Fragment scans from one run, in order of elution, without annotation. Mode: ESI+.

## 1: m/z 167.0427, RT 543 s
mz	rel. int.
100.9595	51
109.0356	49
115.0022	98
120.0846	39
132.9604	66
132.9868	54
133.0130	688
134.0149	56
137.0003	54
137.1071	50
149.0391	89
150.9740	77
151.0231	999
151.9988	43
152.0214	234
153.0181	50
155.0074	48
157.0000	109

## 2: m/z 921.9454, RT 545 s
mz	rel. int.
246.0782	279
276.0236	253
276.8801	253
288.0523	273
301.0913	999
323.0747	260
324.0786	299
362.9725	250
382.9027	260
385.1114	286
391.2129	266
420.9253	276
434.2119	256
456.5585	283
476.5555	316
482.2235	247
495.2587	319
519.9627	260
522.9695	250
530.5763	332
553.0855	247
563.3030	283
582.6790	434
597.3266	273
615.9155	302
622.0337	293
622.9116	263
643.9974	273
647.7242	391
650.3176	237
665.0984	256
784.3895	312
789.9869	352
887.0351	240
902.4510	289
907.4594	270

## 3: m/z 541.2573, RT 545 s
mz	rel. int.
130.0640	686
132.0960	526
159.0438	646
171.1472	619
201.1305	533
202.0455	573
225.1123	506
230.0432	573
231.0856	593
238.0857	985
239.0849	999
241.1159	752
264.0026	599
266.1382	539
269.1442	639
282.1059	619
283.0783	513
289.0617	593
294.9711	639
301.1548	526
302.1027	673
312.9564	719
325.1682	533
352.9850	759
378.0902	706
378.1473	500
383.3063	506
385.9952	593
417.2746	659
427.0500	719
436.2216	966
442.9125	626
464.9335	566
469.1828	500
535.6859	539
539.2581	659

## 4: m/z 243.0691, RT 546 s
mz	rel. int.
97.0641	37
113.1093	39
116.0516	47
118.0662	35
130.0643	118
145.0760	193
157.0663	113
170.0734	169
172.0861	999
190.0972	75
197.0837	58
197.1307	40
198.0657	740
199.0687	92
200.0818	90
216.0759	745
217.0796	53

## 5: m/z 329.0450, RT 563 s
mz	rel. int.
132.9972	47
151.0056	46
167.0002	33
169.0144	56
170.0225	50
175.0030	160
176.0094	47
186.0188	39
187.0256	170
193.0194	182
197.0135	35
202.0099	31
205.0403	109
211.0285	282
211.9959	31
213.0611	104
215.0203	86
225.9758	67
229.0365	999
230.0392	104
247.0482	160
248.0496	43
311.0615	38
327.1302	42

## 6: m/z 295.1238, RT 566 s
mz	rel. int.
103.0544	44
105.0346	41
117.0584	32
120.0804	999
121.9138	39
123.0787	54
130.0653	137
133.0639	50
142.0190	37
144.0872	43
178.8690	38
183.9109	37
190.1255	49
190.9753	42
201.8176	42
205.1502	43
210.1936	51
215.0195	64
216.0693	41
220.0777	42
220.9055	36
221.1611	32
222.1250	269
222.2615	32
223.1281	73
232.1163	36
235.1243	53
250.1223	32
267.1458	56
268.1572	67

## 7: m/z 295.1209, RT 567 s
mz	rel. int.
103.0550	82
113.0341	273
120.0036	40
120.0815	999
120.1253	44
121.0867	80
124.0857	44
130.0684	204
131.0763	40
144.0823	84
147.0152	53
149.1034	76
171.0183	54
175.0814	61
178.0433	45
184.0276	59
193.1360	57
197.0043	40
205.1006	63
206.0860	42
207.0534	40
211.1139	70
212.9294	51
221.0386	48
222.1251	295
222.9283	44
223.1293	51
234.1083	45
249.0615	61
250.1217	101
259.0294	58
260.0622	48
267.1425	56

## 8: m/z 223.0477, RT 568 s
mz	rel. int.
103.0210	312
115.0524	294
149.0574	283
151.0259	241
165.0399	273
185.9403	237
186.9644	301
187.0303	376
190.9980	666
202.9712	283
207.0312	999
209.0153	638

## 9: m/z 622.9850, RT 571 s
mz	rel. int.
269.9404	46
287.9524	43
289.9433	44
331.9563	109
349.9685	44
351.9603	53
353.9528	44
373.9680	48
393.9728	200
413.9796	106
415.9739	170
455.9894	195
457.9873	58
475.9943	219
477.9928	315
478.9872	44
540.0093	999
541.0125	90
558.0217	282
559.0215	43

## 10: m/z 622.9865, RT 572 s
mz	rel. int.
267.9393	47
289.9412	78
329.9562	53
331.9521	163
333.9495	53
351.9588	112
373.9627	43
391.9721	53
393.9710	237
395.9670	58
413.9758	158
415.9724	152
455.9860	224
457.9819	84
475.9898	254
477.9894	435
478.9888	61
540.0043	999
541.0085	169
558.0181	337
559.0200	51

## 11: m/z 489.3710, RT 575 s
mz	rel. int.
102.0612	100
135.0764	59
140.0712	64
142.0896	68
158.0374	61
167.0673	82
175.0670	56
181.0811	58
189.0797	55
195.0289	67
197.1230	61
230.0723	70
232.0320	59
239.1901	104
244.9705	79
248.9225	63
263.1580	63
264.0854	59
283.0548	62
301.0889	65
323.2353	60
324.9582	71
326.1638	61
332.9719	66
348.6721	80
354.9581	61
372.1681	76
377.2183	63
387.3077	63
426.3313	57
444.3447	999
445.3521	434
445.4042	68
446.3409	80
468.3425	65
471.3867	64

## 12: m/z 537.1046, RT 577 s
mz	rel. int.
159.0071	207
177.0213	621
195.0326	800
196.0367	143
205.0181	313
207.1453	57
211.0347	127
211.0736	176
213.0439	167
214.0551	72
219.9809	47
223.0265	502
224.0309	110
226.9969	52
232.0287	105
241.0376	999
242.0417	89
253.1445	51
263.1652	47
273.1838	45
297.0555	47
299.0676	59
312.2174	48
314.1417	55
317.0828	47
325.0740	206
326.0736	51
335.0508	67
343.0866	54
353.0682	397
354.0770	61
359.0017	57
371.0775	563
372.0780	140
389.0875	263
390.0973	52

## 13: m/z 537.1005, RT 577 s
mz	rel. int.
127.0845	54
139.0339	56
159.0135	137
160.0121	54
173.1414	63
177.0233	538
195.0339	999
196.0340	184
205.0136	145
206.0258	82
211.0340	73
213.0428	144
223.0269	316
240.0513	73
241.0377	587
242.0477	171
247.0329	54
250.0909	73
251.0170	77
264.0454	56
288.0519	77
301.1044	68
307.0560	53
309.1934	61
320.0415	58
325.0702	226
326.0379	63
353.0682	324
369.0000	54
371.0818	242
372.0926	96
373.0643	91
389.0827	155
390.0840	91
449.0091	68
452.1564	59

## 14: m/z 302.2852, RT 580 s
mz	rel. int.
102.0923	332
106.0851	235
106.1373	150
112.0737	90
124.0772	173
135.0037	127
158.0534	140
164.0836	155
171.1088	154
177.9809	95
189.0224	96
189.9535	93
199.0893	100
205.0590	117
233.9906	115
236.9796	140
239.1295	151
252.0495	93
260.1447	119
266.1481	101
277.0959	143
284.2960	999
285.2955	251

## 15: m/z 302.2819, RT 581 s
mz	rel. int.
95.0806	199
106.0864	999
109.1008	251
111.0721	163
118.0651	170
132.0325	296
133.0604	178
137.0211	178
138.1262	204
141.9858	163
144.0463	194
145.1060	168
150.0626	182
155.1090	230
170.0381	199
172.9198	265
187.1325	234
198.1762	161
220.9272	237
221.0755	196
227.1413	237
231.1728	223
246.1169	170
251.9943	199
283.1422	173
283.9873	173
284.2977	412

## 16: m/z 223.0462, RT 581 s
mz	rel. int.
100.9657	221
132.9555	274
154.0679	221
171.1030	218
181.0770	999
189.0580	218
190.9769	181
190.9987	440
191.9977	184
194.9779	195
197.9677	229
198.0995	258
207.0362	378
207.0874	208
208.0318	309
208.0855	288
209.0111	282
209.1346	205
213.0075	200

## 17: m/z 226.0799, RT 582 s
mz	rel. int.
116.0507	82
118.0712	112
128.0504	71
130.0658	77
135.0775	66
136.9816	72
140.9553	90
142.0544	90
142.0806	80
143.0606	240
150.0594	103
154.0654	156
156.0700	177
157.0739	85
166.0609	107
181.0738	999
182.0770	150
183.0771	71
186.0706	67
193.0773	110
194.0660	72
195.0677	72
198.1003	717
208.0331	107
208.0850	725
209.0905	145
210.0059	72
210.9912	75
211.0676	74
213.0954	102

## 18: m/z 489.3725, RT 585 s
mz	rel. int.
144.0431	53
158.9706	55
163.1450	69
167.0662	62
169.0682	52
177.0896	65
179.0927	60
180.1786	58
185.0727	54
195.0302	55
195.0923	63
204.9800	53
214.0459	65
225.1427	52
226.1777	600
241.9454	52
245.1475	56
245.1756	71
247.2107	59
248.1706	65
266.1718	65
278.9908	54
282.1372	65
306.2742	73
313.3786	55
318.1546	87
319.1522	72
343.2039	53
347.0248	67
353.0840	55
397.2349	55
438.0207	58
444.3458	999
445.3501	167
446.3503	117
472.5335	55

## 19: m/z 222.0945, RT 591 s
mz	rel. int.
103.0540	367
108.9642	264
118.0636	189
118.0831	187
120.0817	999
121.0660	247
121.0849	169
159.1170	161
160.9523	154
162.0948	138
165.0245	336
165.1126	138
166.0924	253
174.0173	152
191.0026	227
205.0096	171
207.0311	694
209.0138	531
214.9876	148

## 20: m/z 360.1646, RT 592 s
mz	rel. int.
95.0859	46
109.0688	57
118.0700	46
128.0994	35
130.0639	80
132.0903	46
135.0584	39
144.0809	130
146.0267	47
146.0632	396
155.0706	34
159.0910	135
169.0827	53
172.9911	39
186.9173	49
188.0695	999
189.0739	148
190.0796	36
199.0011	44
205.0992	111
221.8495	33
254.9324	37
255.0594	39
263.0764	43
263.9922	45
291.1048	34
291.9417	33
292.9996	46
301.1359	41
306.9956	42
317.1587	37
328.2830	35
342.1678	47

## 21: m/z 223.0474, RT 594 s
mz	rel. int.
107.0866	394
120.0499	398
133.0948	347
141.0488	288
163.1173	258
169.0333	428
171.0197	380
180.0046	380
191.0025	862
194.9899	321
207.0312	464
209.0085	999
220.2069	258

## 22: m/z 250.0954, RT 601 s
mz	rel. int.
134.0476	261
136.0714	52
137.0901	41
140.0302	57
150.0073	38
165.0217	132
182.0180	35
182.0483	999
183.0473	163
189.1233	37
194.0573	54
201.0416	45
205.1291	39
205.1730	38
210.9753	43
232.9883	44
247.9508	32

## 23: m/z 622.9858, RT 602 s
mz	rel. int.
125.9909	57
269.9373	60
287.9425	43
289.9430	105
290.9267	53
291.9431	45
292.9213	52
311.9452	42
329.9604	49
331.9544	136
333.9502	44
351.9621	97
353.9537	72
393.9711	211
394.9741	43
395.9670	48
411.9819	46
413.9799	179
415.9742	165
455.9872	219
457.9823	94
475.9944	268
477.9892	377
478.9866	59
540.0065	999
541.0118	128
558.0155	313

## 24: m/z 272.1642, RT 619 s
mz	rel. int.
95.0658	55
95.0822	53
98.0603	73
109.0603	78
111.0748	64
116.0659	64
116.9839	76
117.0724	105
122.0487	83
125.0931	73
135.0845	118
135.1164	99
137.0916	147
138.0973	55
139.0741	147
149.1306	64
151.1139	152
151.1528	196
153.0962	105
167.1433	124
168.9226	64
184.0761	60
184.1515	55
191.1352	68
195.1348	999
196.1411	110
197.1350	53
201.9700	56
218.0874	61
226.0860	84
234.2003	53
237.1292	63
245.1586	60
255.1405	78
256.1609	91
256.2560	70

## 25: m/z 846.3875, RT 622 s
mz	rel. int.
107.0859	33
119.0856	392
120.0843	41
135.0790	186
136.0845	40
147.0661	30
281.1363	208
282.1398	58
415.2088	409
416.2126	72
437.1910	999
438.1950	59

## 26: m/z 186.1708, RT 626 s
mz	rel. int.
98.9785	57
103.9302	64
111.0468	67
116.1071	999
117.0580	62
132.9677	51
144.1351	45
148.9637	70

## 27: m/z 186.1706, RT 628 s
mz	rel. int.
95.0824	68
99.0807	117
112.1098	50
114.0942	78
116.1075	999
117.1107	76
130.1224	82
131.1287	73
133.9757	68
139.0825	53
144.1360	135
148.9652	135
148.9853	67
150.9525	59
169.0331	59

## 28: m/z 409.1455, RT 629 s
mz	rel. int.
133.1318	214
140.9601	251
154.0961	205
155.0187	999
167.0775	282
171.0191	594
172.0180	214
174.9713	445
180.0774	220
188.1414	351
192.9849	291
206.1181	234
215.1449	234
224.1600	205
225.0391	240
226.0403	225
227.0784	328
231.0418	274
235.1237	223
239.0270	288
248.1171	260
251.2512	291
273.1447	208
283.1652	248
286.1045	203
287.9362	234
302.8993	205
312.3282	223
336.1406	254
347.1783	220
353.1788	245
362.1514	248
391.2277	254
393.2196	245
406.2859	265
407.2488	391

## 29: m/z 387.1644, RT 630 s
mz	rel. int.
121.1039	47
135.1238	45
159.0751	31
170.0688	36
175.0140	999
180.1401	37
192.9825	31
193.0249	137
194.0284	60
219.1352	33
224.1175	32
227.0483	36
231.0760	156
253.1024	33
275.0631	118
283.2863	37
299.0615	33
331.1316	413
332.1300	65
349.9914	33
351.0906	30
385.2245	34

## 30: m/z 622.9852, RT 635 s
mz	rel. int.
287.9434	65
329.9604	57
331.9475	99
333.9536	55
351.9480	78
393.9605	177
413.9716	122
415.9647	93
437.1850	109
455.9786	170
457.9777	62
475.9888	207
477.9854	408
478.9947	52
540.0032	999
541.0090	157
558.0094	325
559.0035	48

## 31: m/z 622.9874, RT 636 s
mz	rel. int.
125.9911	72
191.9548	41
287.9428	50
289.9496	95
290.9283	38
291.9389	62
311.9411	41
331.9494	99
351.9652	70
352.9430	46
353.9539	60
391.9763	46
393.9662	216
394.9614	38
395.9690	45
411.9792	43
413.9732	127
415.9669	154
416.9544	42
437.1874	50
455.9824	180
475.9955	161
477.9881	324
478.9908	59
540.0029	999
541.0087	112
558.0172	278

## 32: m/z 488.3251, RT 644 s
mz	rel. int.
110.0378	45
119.1201	32
121.1048	33
131.0362	38
136.0631	92
137.0450	999
138.0480	67
143.1295	30
165.1678	37
168.9394	34
175.0302	35
176.1120	31
283.1294	47
323.2601	48
335.2137	33
335.2950	43
365.8077	34
392.0170	34
401.1966	31
423.7518	30
433.2207	37
444.3500	68
445.0665	31
446.3546	34
471.3295	309
472.3440	132

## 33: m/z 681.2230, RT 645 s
mz	rel. int.
131.9832	235
135.0798	204
159.0782	250
161.1337	182
167.1001	207
174.0540	192
175.0334	179
221.1468	207
246.9359	202
268.1382	192
281.1028	192
312.0725	350
324.2781	293
335.2414	257
335.2870	212
337.0614	177
347.1796	340
379.2093	300
391.2169	177
420.0682	184
425.1656	174
437.1861	999
438.1957	295
459.1578	189
501.0341	212
509.2091	212
519.1713	202
558.0212	197
589.2516	240
591.2801	522
592.2719	245
608.0571	184
635.2619	383
636.2652	305
679.4044	250
679.4733	202

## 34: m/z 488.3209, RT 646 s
mz	rel. int.
111.1171	40
119.0853	59
123.0344	33
137.0462	999
138.0420	79
145.0598	33
180.1694	34
208.0366	41
291.2195	43
433.9195	37
443.3538	41
444.2246	32
451.3574	38
471.2622	38
471.3304	367
472.3231	71
472.3514	55

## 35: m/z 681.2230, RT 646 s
mz	rel. int.
97.0642	228
131.0092	288
135.0451	234
165.0492	281
195.9887	537
205.1607	262
206.1156	275
234.9885	281
241.0435	376
250.0438	278
251.1204	262
259.0671	303
321.2348	228
338.1100	262
338.8603	224
343.2234	224
351.2394	265
383.1519	237
384.1665	228
399.1950	240
399.2444	250
405.0133	256
409.1974	237
411.9626	246
433.1628	224
437.1912	610
438.1958	537
451.2085	480
458.2778	332
471.0412	370
545.2672	581
591.2715	999
592.2907	395
622.0413	401
635.2726	316
679.4645	364

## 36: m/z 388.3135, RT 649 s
mz	rel. int.
95.0889	887
109.0994	776
121.0903	679
141.1184	709
145.0576	522
149.0245	925
151.1495	619
155.1372	716
161.1344	514
173.0867	768
173.1349	880
175.1447	656
188.0823	574
199.0571	552
199.1119	619
214.1227	552
222.9706	529
223.0582	567
224.9879	574
225.0447	642
226.0491	611
227.0202	544
233.1114	514
261.1892	999
267.0020	604
274.0880	537
297.1467	604
298.2514	567
311.0692	671
315.2748	552
317.2747	642
327.2763	626
331.0748	559
335.2914	649
343.2271	619
346.1873	611

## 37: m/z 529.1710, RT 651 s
mz	rel. int.
105.0356	33
112.1101	39
164.9909	34
171.1145	32
181.0219	35
204.0572	31
221.0743	34
225.1916	33
229.0006	36
238.1204	582
239.1234	72
260.1015	62
274.0890	36
292.0936	999
293.0960	100
310.1055	50
323.1590	95
379.3384	46
411.3287	30
431.3064	41
469.2303	38
526.1663	40
527.3346	42

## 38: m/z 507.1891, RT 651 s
mz	rel. int.
104.8552	32
105.0348	472
105.0565	63
106.0348	31
117.0684	201
122.0608	81
131.0348	32
152.0580	33
224.1065	242
235.0443	34
235.1255	33
238.1213	999
239.1226	225
256.1314	93
261.1423	45
293.1691	35
309.0386	31
349.9250	31
422.3044	43
449.0036	34
487.3413	45
492.2308	30
505.2293	35
505.3169	34
505.3576	31

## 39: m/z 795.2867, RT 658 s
mz	rel. int.
115.9627	241
123.0412	241
195.0945	231
199.1749	247
207.1023	244
250.8016	231
277.0343	395
279.1212	308
291.2379	305
297.1716	251
301.9521	267
315.0749	273
326.2685	270
335.0800	235
337.2561	257
365.0441	235
367.2073	283
380.9821	241
403.2433	296
404.9506	238
420.2791	334
429.2588	305
443.2197	273
451.2005	308
459.2706	280
479.2560	337
480.2423	999
482.1545	260
497.2289	296
659.3428	267
702.3714	321
705.3678	659
707.3398	273
740.4982	273
749.3302	411
750.3307	524

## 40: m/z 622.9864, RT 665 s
mz	rel. int.
269.9349	63
287.9478	50
289.9422	112
290.9294	49
331.9509	161
333.9502	41
351.9592	119
393.9704	210
413.9750	148
415.9693	119
455.9861	156
456.9912	47
457.9881	45
475.9919	326
477.9900	405
493.9980	40
540.0074	999
541.0055	87
558.0121	343

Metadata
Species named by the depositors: Colostethus panamansis
Instrument: maXis
Extract: ethyl acetate
Setting: dorsal skin
Medium: R2A broth
Project: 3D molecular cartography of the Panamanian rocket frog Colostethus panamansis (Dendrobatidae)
